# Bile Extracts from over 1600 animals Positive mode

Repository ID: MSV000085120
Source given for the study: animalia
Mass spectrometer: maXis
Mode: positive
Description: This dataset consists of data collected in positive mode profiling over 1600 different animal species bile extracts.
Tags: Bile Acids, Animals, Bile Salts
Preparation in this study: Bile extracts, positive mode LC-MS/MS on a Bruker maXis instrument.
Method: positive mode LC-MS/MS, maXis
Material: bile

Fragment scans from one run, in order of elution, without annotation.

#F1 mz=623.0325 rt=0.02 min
269.941  5, 287.951  5, 289.943  6, 290.922  5, 291.939  5, 292.923  4, 329.953  4, 331.954  12
333.949  5, 351.965  9, 352.949  4, 353.955  4, 373.967  4, 393.967  20, 395.965  5, 413.976  17
415.972  15, 455.985  23, 457.979  7, 475.994  22, 477.991  38, 478.987  5, 540.006  100, 541.009  13
558.016  35, 623.033  98

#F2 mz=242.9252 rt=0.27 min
104.067  4, 104.108  100, 105.110  8, 106.953  3, 112.032  3, 112.045  5, 139.085  4, 140.013  3
140.069  5, 141.067  4, 171.108  4, 176.071  6, 177.072  5, 182.128  4, 183.068  5, 192.994  3
200.175  4, 212.151  3, 241.113  4, 241.153  37

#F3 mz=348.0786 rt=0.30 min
104.111  6, 134.997  6, 140.017  4, 142.999  4, 159.028  21, 163.994  4, 166.085  4, 192.023  7
198.968  11, 202.083  4, 210.957  4, 220.954  5, 221.018  100, 222.022  5, 269.004  5, 280.083  22
291.059  4

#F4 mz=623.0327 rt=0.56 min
125.992  7, 269.943  4, 287.947  5, 289.946  6, 290.929  6, 292.926  4, 311.953  6, 329.960  7
331.956  13, 333.948  7, 351.966  10, 353.958  7, 354.939  4, 391.980  6, 393.973  24, 413.979  23
415.970  14, 455.986  22, 457.980  9, 475.991  24, 477.989  41, 478.981  7, 539.894  5, 540.007  100
541.012  14, 558.018  30, 559.018  7, 623.032  78

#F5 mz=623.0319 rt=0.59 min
125.990  5, 245.938  5, 248.981  5, 289.944  9, 291.936  5, 311.950  7, 331.955  12, 333.948  6
349.968  7, 351.959  11, 352.945  5, 353.962  5, 354.939  5, 393.971  26, 395.972  8, 413.971  14
415.968  14, 455.987  20, 457.977  7, 475.990  20, 477.990  45, 478.984  6, 494.002  5, 539.901  7
540.007  94, 541.003  15, 558.016  37, 623.031  100

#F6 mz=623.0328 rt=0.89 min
125.990  6, 245.935  5, 269.940  4, 287.948  6, 289.941  8, 290.926  5, 309.954  4, 311.948  4
329.958  5, 331.954  15, 333.943  5, 351.956  9, 353.959  6, 373.962  6, 393.968  23, 395.965  6
413.977  16, 415.973  17, 455.988  20, 457.980  8, 475.994  26, 477.988  38, 478.982  6, 540.007  100
541.009  15, 558.017  35, 559.025  4, 623.033  89

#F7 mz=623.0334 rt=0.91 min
125.993  4, 269.940  4, 287.950  7, 289.942  8, 290.929  4, 291.940  5, 331.956  14, 333.947  4
349.966  3, 351.958  7, 352.942  4, 353.951  5, 373.965  3, 393.973  23, 395.964  6, 413.975  17
415.973  16, 416.969  3, 455.990  20, 457.982  6, 475.990  22, 477.988  39, 478.990  5, 540.007  100
541.009  12, 558.017  32, 559.015  3, 623.033  91

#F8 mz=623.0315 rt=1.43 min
125.990  4, 269.937  4, 287.947  5, 289.945  7, 290.927  5, 291.935  4, 311.950  4, 329.959  5
331.953  13, 333.948  5, 351.958  11, 353.955  6, 373.964  4, 393.969  22, 395.968  5, 413.976  14
415.969  15, 416.953  4, 455.985  19, 457.988  9, 475.993  21, 477.989  40, 478.983  5, 540.006  100
541.008  12, 558.017  32, 559.014  4, 623.032  91

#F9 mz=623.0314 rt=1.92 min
125.991  4, 204.975  4, 247.933  4, 269.939  5, 287.949  4, 289.944  8, 291.938  5, 329.957  5
331.954  12, 349.966  4, 351.958  9, 353.956  4, 373.959  5, 393.969  23, 395.966  5, 413.977  17
414.969  4, 415.972  13, 455.986  18, 457.986  6, 475.993  23, 477.989  42, 478.979  7, 540.005  100
541.005  9, 558.014  34, 559.016  5, 623.032  92

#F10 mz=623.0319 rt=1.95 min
204.974  4, 269.935  5, 287.947  5, 289.945  7, 291.935  5, 311.942  4, 329.961  6, 331.953  12
333.950  4, 351.960  11, 352.949  4, 353.957  7, 373.960  5, 393.971  25, 395.966  5, 413.976  17
415.975  19, 416.964  4, 455.987  20, 457.982  8, 475.992  25, 477.988  38, 478.986  6, 540.006  100
541.009  13, 558.016  40, 559.014  4, 623.030  83

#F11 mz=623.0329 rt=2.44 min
125.991  4, 245.936  4, 269.937  4, 287.947  5, 289.947  9, 290.923  5, 291.938  5, 329.957  5
331.952  11, 333.948  4, 351.960  10, 352.946  4, 353.953  5, 373.964  4, 393.970  23, 395.964  6
413.977  19, 415.971  19, 455.988  20, 457.985  9, 475.993  26, 477.988  48, 540.005  100, 541.006  12
557.933  4, 558.017  35, 559.012  4, 623.033  90

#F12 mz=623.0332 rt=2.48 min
269.939  3, 287.950  5, 289.942  8, 290.927  4, 291.941  3, 309.955  4, 311.946  3, 329.956  5
331.954  10, 333.948  4, 351.962  9, 352.940  4, 353.960  4, 393.971  18, 395.965  3, 413.977  11
415.972  13, 455.985  17, 457.984  4, 475.994  24, 477.992  40, 478.986  4, 540.006  94, 541.009  12
558.018  33, 559.023  5, 623.032  100

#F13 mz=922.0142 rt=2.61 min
113.044  1, 193.088  1, 280.097  1, 301.009  2, 301.070  28, 301.140  3, 302.072  4, 303.074  2
319.057  1, 324.056  1, 545.946  1, 677.967  1, 789.993  3, 922.010  100

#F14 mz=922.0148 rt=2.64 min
226.030  2, 279.073  2, 301.073  48, 302.033  1, 302.069  7, 303.072  3, 303.112  1, 323.039  1
329.063  1, 412.259  1, 524.029  1, 587.823  1, 619.010  1, 643.991  1, 677.962  1, 678.981  1
789.982  4, 922.014  100

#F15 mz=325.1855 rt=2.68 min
95.083  6, 132.076  32, 136.088  9, 138.031  5, 138.103  10, 138.128  13, 147.097  5, 149.100  6
152.100  8, 153.113  6, 162.052  6, 166.126  20, 175.036  6, 176.086  8, 181.103  7, 182.017  6
182.094  82, 183.125  8, 191.085  7, 193.015  7, 194.051  7, 194.116  100, 195.118  14, 202.087  7
233.023  8, 234.047  7, 251.098  6, 323.187  5

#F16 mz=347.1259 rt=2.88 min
120.045  11, 138.056  9, 166.059  7, 198.090  18, 226.085  31, 227.115  31, 228.100  23, 229.101  7
241.097  21, 242.102  11, 247.116  7, 255.071  9, 255.111  38, 256.110  27, 257.090  8, 259.146  8
261.129  7, 273.123  57, 274.113  16, 287.072  7, 287.136  100, 288.123  23, 301.082  8, 301.118  7
315.123  14, 329.150  26, 330.155  8, 347.126  10

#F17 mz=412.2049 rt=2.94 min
95.019  5, 96.062  5, 104.090  8, 104.108  19, 109.094  4, 114.065  8, 124.999  11, 152.075  7
155.110  5, 173.097  6, 184.073  100, 185.077  11, 197.129  5, 201.166  5, 210.112  6, 215.045  4
229.143  13, 230.030  5, 233.096  5, 243.053  6, 255.118  5, 301.119  5, 319.145  4, 331.223  6
341.231  5, 357.240  5, 397.148  5, 412.207  9

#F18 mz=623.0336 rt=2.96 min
125.991  5, 245.936  4, 274.937  3, 287.945  5, 289.944  11, 290.926  6, 291.938  5, 311.945  4
331.953  14, 333.951  4, 349.966  4, 351.961  10, 353.964  6, 373.968  5, 393.968  26, 395.965  5
413.979  13, 415.970  15, 455.990  20, 457.983  7, 475.995  22, 477.991  43, 478.987  5, 540.007  100
541.010  13, 558.019  35, 559.023  4, 623.032  91

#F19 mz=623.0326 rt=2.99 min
245.938  4, 269.943  6, 274.932  4, 287.946  6, 289.945  8, 290.925  5, 291.939  4, 329.961  5
331.956  12, 333.950  4, 349.965  4, 351.959  9, 353.954  6, 393.969  24, 395.969  6, 413.978  19
415.973  15, 455.988  23, 457.986  7, 475.996  25, 477.990  44, 478.982  7, 539.852  4, 540.006  98
541.006  11, 558.016  39, 559.024  4, 623.031  100

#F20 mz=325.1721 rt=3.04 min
97.065  2, 103.078  3, 110.108  3, 122.060  3, 123.062  2, 124.074  11, 126.091  3, 136.078  33
137.079  6, 143.091  2, 150.052  3, 152.059  2, 164.072  100, 165.079  16, 166.094  2, 181.063  3
182.082  8, 183.086  5, 189.084  4, 197.155  2, 202.103  3, 233.036  3, 236.052  2, 241.100  3
259.146  2, 261.123  3, 266.103  2

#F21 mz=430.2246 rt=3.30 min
99.042  9, 108.091  7, 141.063  8, 147.117  7, 159.065  22, 159.100  9, 160.064  8, 169.107  12
175.097  8, 185.109  7, 191.058  10, 197.143  7, 199.148  8, 205.074  8, 213.164  9, 216.124  100
217.132  11, 235.131  7, 239.179  9, 241.143  9, 252.114  7, 255.213  11, 277.197  8, 279.211  7
296.222  9, 343.089  7, 392.232  7, 430.226  7

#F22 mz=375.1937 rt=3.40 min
109.069  6, 138.061  7, 148.051  6, 161.075  6, 169.107  7, 187.082  7, 223.113  6, 223.153  7
227.116  11, 228.097  6, 228.126  6, 231.112  6, 253.112  7, 255.115  18, 256.104  10, 259.115  5
273.088  14, 273.124  100, 274.116  24, 279.209  7, 283.090  6, 287.143  6, 299.090  7, 313.116  5
315.131  60, 316.142  7, 333.116  6, 333.140  17

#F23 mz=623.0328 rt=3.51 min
269.937  5, 287.949  4, 289.946  6, 290.928  5, 291.936  4, 311.949  4, 329.961  5, 331.953  10
333.950  5, 351.957  12, 353.950  4, 371.971  4, 373.966  5, 393.971  24, 395.966  4, 411.983  4
413.973  15, 415.972  16, 455.988  18, 457.984  7, 475.994  22, 477.990  40, 478.986  5, 540.006  100
541.012  12, 558.018  34, 559.021  4, 623.033  87

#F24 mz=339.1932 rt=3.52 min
108.048  3, 122.059  4, 124.077  7, 125.082  4, 126.092  5, 131.089  3, 136.075  60, 137.078  7
157.100  3, 162.065  3, 163.107  3, 164.069  100, 165.068  10, 175.064  2, 182.085  11, 182.154  3
183.057  4, 183.085  4, 201.065  2, 202.053  3, 222.986  2, 228.169  3, 235.042  3, 242.106  3
259.134  4, 264.062  2, 323.124  4, 336.196  2

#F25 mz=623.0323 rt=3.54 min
269.935  4, 287.949  6, 289.947  7, 290.929  5, 291.939  5, 311.952  5, 329.956  5, 331.954  17
333.952  3, 351.961  7, 352.949  4, 353.953  7, 373.966  6, 393.970  24, 395.966  4, 413.976  16
415.969  15, 416.962  4, 455.990  21, 457.984  7, 475.998  25, 477.990  42, 478.984  6, 540.006  100
541.007  13, 558.018  37, 559.020  3, 623.032  89

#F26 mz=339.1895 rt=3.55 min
104.091  6, 114.067  7, 119.095  6, 136.071  33, 137.063  7, 140.060  8, 147.103  10, 161.078  6
161.101  7, 164.071  100, 165.075  14, 171.111  5, 180.119  6, 182.087  13, 183.092  6, 187.109  6
190.085  7, 257.086  5, 259.091  7, 261.105  6, 271.082  5, 280.000  6, 297.083  5, 307.056  5
308.060  6, 337.162  10

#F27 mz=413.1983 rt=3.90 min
107.083  15, 121.101  16, 131.088  18, 133.100  19, 147.119  41, 159.116  29, 161.134  30, 169.098  23
171.121  15, 173.131  24, 183.117  13, 185.134  23, 197.134  22, 211.150  21, 237.162  25, 239.176  14
253.195  19, 254.202  48, 255.131  11, 255.209  100, 256.211  26, 273.220  33, 274.221  12, 279.210  95
280.216  19, 297.217  29, 299.101  9, 395.187  32

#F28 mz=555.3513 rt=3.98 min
109.100  6, 119.084  9, 123.084  6, 135.122  5, 159.125  7, 161.129  5, 161.146  6, 163.117  6
173.132  8, 175.149  7, 183.116  6, 184.074  5, 193.164  6, 197.130  8, 207.095  5, 211.156  6
247.139  6, 247.167  6, 253.193  7, 379.248  11, 381.189  8, 381.260  26, 382.239  7, 463.202  5
475.343  5, 504.267  5, 553.345  8, 555.354  100

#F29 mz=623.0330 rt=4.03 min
204.972  4, 269.938  4, 274.934  4, 287.949  5, 289.944  7, 290.927  4, 291.937  4, 331.954  12
333.951  5, 351.959  8, 352.948  4, 353.949  4, 373.964  5, 393.970  19, 395.960  4, 413.977  15
415.973  13, 455.988  21, 457.983  6, 475.994  23, 477.988  41, 478.988  5, 540.006  100, 541.012  15
558.017  33, 623.031  96

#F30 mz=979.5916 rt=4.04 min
126.021  14, 157.098  8, 161.130  9, 319.236  13, 335.234  15, 337.258  32, 353.243  13, 412.204  7
412.283  100, 413.289  25, 414.298  8, 428.276  17, 430.302  67, 431.253  12, 431.298  26, 446.284  13
447.299  8, 448.239  8, 448.309  14, 464.280  9, 465.252  7, 478.237  9, 478.271  27, 483.320  7
488.272  8, 496.231  11, 496.275  21, 536.272  9

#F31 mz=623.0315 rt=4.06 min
269.937  4, 287.952  4, 289.943  8, 291.938  4, 331.951  12, 351.958  9, 353.956  4, 373.956  4
393.972  22, 395.966  4, 413.975  15, 414.296  5, 414.974  4, 415.973  12, 416.963  4, 455.987  22
457.985  6, 475.993  25, 477.987  38, 478.983  4, 540.004  100, 541.008  15, 558.018  34, 559.020  5
623.031  99

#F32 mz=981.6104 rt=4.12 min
126.021  4, 319.240  7, 337.252  23, 338.255  5, 355.261  5, 412.283  100, 413.286  30, 414.292  4
430.294  60, 431.296  15, 432.307  3, 448.307  21, 449.305  5, 462.265  12, 463.267  4, 466.315  22
467.319  4, 480.276  40, 481.280  9, 482.277  4, 498.287  9, 499.294  3, 516.301  4

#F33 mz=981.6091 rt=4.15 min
126.022  19, 158.083  6, 335.236  6, 337.250  24, 338.264  7, 355.263  16, 412.284  41, 413.289  7
428.283  5, 430.294  61, 431.300  19, 448.304  7, 462.191  5, 462.268  44, 463.273  18, 464.263  7
466.322  6, 478.259  13, 479.262  7, 480.278  100, 481.279  24, 482.281  11, 488.299  12, 496.278  14
498.290  25, 499.285  7, 514.285  7, 516.299  8

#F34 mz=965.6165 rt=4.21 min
126.022  3, 208.062  2, 337.250  8, 338.255  2, 339.269  5, 355.261  3, 412.282  22, 413.287  7
430.293  40, 431.300  11, 448.303  5, 464.282  100, 465.285  32, 466.283  10, 480.276  2, 482.292  15
483.296  4, 500.300  2

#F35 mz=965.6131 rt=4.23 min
126.023  6, 201.165  2, 337.253  7, 339.268  6, 355.262  3, 410.267  3, 412.284  16, 413.282  4
428.276  4, 430.294  17, 431.300  5, 446.286  5, 448.309  5, 462.269  4, 464.282  100, 465.283  31
466.284  8, 480.276  17, 481.285  5, 482.292  15, 483.293  4, 484.295  2, 498.288  3, 500.297  3

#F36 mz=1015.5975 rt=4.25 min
319.240  2, 337.252  16, 338.255  3, 462.265  100, 463.270  29, 464.277  28, 465.279  7, 480.277  47
481.281  16, 482.286  9, 498.287  26, 499.292  6, 500.290  4, 516.298  8, 517.300  2, 538.285  3

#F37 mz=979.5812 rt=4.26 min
126.023  13, 319.243  3, 335.235  2, 337.250  15, 338.254  4, 355.260  5, 410.269  5, 412.273  3
428.275  6, 430.292  4, 446.290  9, 447.297  3, 462.267  72, 463.268  21, 464.282  27, 465.283  7
480.275  100, 481.278  29, 482.283  10, 483.288  3, 498.288  13, 499.296  3, 516.295  5

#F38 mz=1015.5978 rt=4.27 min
126.023  3, 319.239  3, 337.251  15, 338.254  5, 462.266  100, 463.269  29, 464.277  25, 465.282  6
480.277  44, 481.280  11, 482.285  7, 498.289  19, 499.290  5, 500.287  3, 516.301  7, 538.281  3

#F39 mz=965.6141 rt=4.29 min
126.023  6, 335.232  7, 337.250  10, 339.268  8, 353.245  6, 371.258  3, 410.268  8, 411.268  4
412.282  29, 413.287  8, 428.278  25, 429.273  5, 429.285  5, 430.295  22, 431.298  4, 446.288  19
447.296  6, 448.305  5, 462.262  9, 463.270  5, 464.284  100, 465.287  31, 466.293  8, 480.277  16
481.276  7, 482.290  14, 483.297  5, 498.287  4

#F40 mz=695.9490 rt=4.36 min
158.078  3, 264.162  3, 307.242  3, 317.223  3, 325.250  3, 335.235  20, 336.240  5, 337.249  3
353.246  28, 354.250  7, 371.257  13, 372.266  3, 398.268  3, 400.284  7, 410.268  21, 411.273  6
412.286  4, 428.279  35, 429.280  8, 430.263  5, 430.299  5, 446.166  3, 446.288  100, 447.293  28
448.297  7, 464.299  16, 465.300  5, 486.289  4

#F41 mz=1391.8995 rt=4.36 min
337.256  4, 412.284  9, 413.287  5, 428.276  21, 429.253  6, 429.288  7, 430.288  16, 431.292  7
446.290  92, 447.293  24, 448.307  19, 449.263  5, 462.244  5, 464.297  100, 465.244  6, 465.309  26
466.316  37, 467.317  16, 480.275  5, 481.296  4, 482.291  4, 486.281  22, 487.300  7, 505.335  5
927.593  17, 928.605  11, 929.622  5, 930.599  5

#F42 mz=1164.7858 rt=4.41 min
412.283  8, 430.293  56, 431.297  17, 432.300  3, 448.304  52, 449.308  16, 450.312  3, 466.315  100
467.318  29, 468.321  6, 488.297  3, 931.626  28, 932.629  16, 933.631  6

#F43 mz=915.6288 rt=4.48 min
158.081  3, 319.240  4, 337.251  15, 338.254  4, 339.268  5, 353.247  3, 355.262  10, 356.266  3
400.284  2, 412.282  42, 413.287  13, 414.297  26, 415.301  7, 428.279  8, 429.282  3, 430.293  100
431.296  28, 432.305  10, 433.309  2, 446.287  9, 447.291  3, 448.303  29, 449.307  9, 450.318  5
464.298  7, 465.300  3, 466.315  11, 467.318  3

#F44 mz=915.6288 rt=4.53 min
158.083  3, 161.133  2, 319.241  6, 337.250  22, 338.257  7, 339.264  3, 355.263  7, 356.264  2
412.283  77, 413.286  24, 414.299  17, 415.301  4, 430.293  100, 431.297  29, 432.303  8, 446.289  3
448.303  27, 449.305  8, 450.314  2, 466.315  16, 467.321  5

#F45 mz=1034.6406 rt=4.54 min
319.241  4, 337.251  21, 338.255  5, 355.263  2, 357.278  3, 412.283  100, 413.286  29, 414.290  5
430.293  78, 431.297  23, 432.300  5, 448.304  22, 449.311  6, 466.314  21, 467.317  6

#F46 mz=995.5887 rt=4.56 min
319.240  4, 337.252  21, 338.252  5, 412.283  100, 413.286  29, 414.295  14, 415.304  4, 430.294  79
431.298  21, 432.306  6, 448.304  26, 449.308  7, 450.312  2, 466.316  30, 467.319  9, 488.298  4

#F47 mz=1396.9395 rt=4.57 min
412.286  17, 413.293  5, 414.299  19, 415.303  6, 430.294  35, 431.297  10, 432.310  21, 433.311  5
448.304  31, 449.308  10, 450.319  13, 451.325  4, 466.315  100, 467.237  2, 467.318  28, 468.319  4
488.305  3, 899.637  10, 900.635  5, 915.636  3, 916.633  3, 931.626  12, 932.635  8, 933.639  3

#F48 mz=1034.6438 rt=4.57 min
119.088  8, 147.115  7, 158.068  9, 159.113  8, 337.229  13, 337.253  16, 338.260  7, 339.262  12
355.271  10, 395.265  7, 412.286  100, 413.240  7, 413.290  26, 414.297  89, 415.302  38, 430.294  65
431.303  22, 432.307  41, 433.314  25, 448.297  17, 449.312  9, 450.330  11, 464.288  23, 465.270  12
466.329  9, 504.272  6, 505.286  11, 505.330  12

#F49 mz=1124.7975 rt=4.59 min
339.267  2, 414.299  100, 415.302  30, 416.305  5, 432.309  100, 433.312  31, 434.315  5, 450.320  65
451.324  20, 452.327  4, 899.636  42, 900.639  25, 901.643  8

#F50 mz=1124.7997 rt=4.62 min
339.268  2, 414.299  98, 415.302  29, 416.305  5, 432.309  100, 433.312  29, 434.316  5, 450.320  67
451.324  19, 452.326  4, 899.636  38, 900.640  23, 901.643  8

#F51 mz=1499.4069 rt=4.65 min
414.299  17, 415.301  5, 430.293  100, 431.297  35, 432.308  24, 433.310  6, 448.305  36, 449.308  11
450.320  21, 451.321  6, 879.611  2, 897.622  6, 898.628  3, 899.634  22, 900.642  13, 901.643  4
